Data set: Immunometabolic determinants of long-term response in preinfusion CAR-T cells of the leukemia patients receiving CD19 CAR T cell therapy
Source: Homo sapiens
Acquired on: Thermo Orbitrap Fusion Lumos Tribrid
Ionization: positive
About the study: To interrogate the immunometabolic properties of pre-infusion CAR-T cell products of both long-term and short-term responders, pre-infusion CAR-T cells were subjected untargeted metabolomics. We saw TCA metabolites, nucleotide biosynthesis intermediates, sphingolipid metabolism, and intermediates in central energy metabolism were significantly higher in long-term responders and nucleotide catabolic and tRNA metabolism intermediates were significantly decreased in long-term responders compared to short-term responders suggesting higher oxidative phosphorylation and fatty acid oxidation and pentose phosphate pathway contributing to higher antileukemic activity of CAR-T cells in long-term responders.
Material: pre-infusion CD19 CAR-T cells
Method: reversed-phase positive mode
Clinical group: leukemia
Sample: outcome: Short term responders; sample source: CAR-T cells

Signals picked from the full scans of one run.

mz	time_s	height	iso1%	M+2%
1087.0309	335	5.5e5	12	-
1086.7804	335	5.0e5	92	-
253.0641	335	4.9e5	-	-
1087.5323	335	3.2e5	-	-
213.1131	335	2.3e5	-	-
329.1572	337	1.8e5	-	-
155.0703	339	1.7e5	-	-
109.0647	339	2.4e5	-	-
297.2651	340	2.2e5	-	-
271.1519	340	1.8e5	-	-
188.0707	340	1.1e6	10	-
201.1023	340	8.5e5	18	-
159.0916	340	8.2e5	9	-
269.0897	340	7.1e5	14	-
291.0717	340	4.6e5	-	-
130.0651	340	4.0e5	-	-
229.0973	340	3.6e5	-	-
205.0971	340	2.8e5	-	-
165.0910	340	2.5e5	-	-
124.0869	341	3.3e5	-	-
153.0910	342	4.6e5	-	-
111.0804	342	3.9e5	-	-
355.0635	342	2.0e5	37	-
171.1015	343	1.9e5	-	-
271.1153	343	2.7e5	-	-
211.1329	345	3.4e5	-	-
321.1311	346	2.4e5	-	-
131.1178	348	1.1e6	-	-
218.2115	352	3.6e5	-	-
274.1650	353	1.9e5	-	-
131.1178	354	9.7e5	-	-
329.1573	355	1.7e5	-	-
185.1150	360	1.0e6	-	-
107.0702	360	2.3e5	-	-
144.1747	360	1.8e5	-	-
1121.5305	360	2.7e5	-	-
1121.4642	360	2.4e5	-	-
1121.3997	361	3.0e5	-	-
227.1279	361	2.2e5	-	-
1051.3742	361	1.7e5	-	-
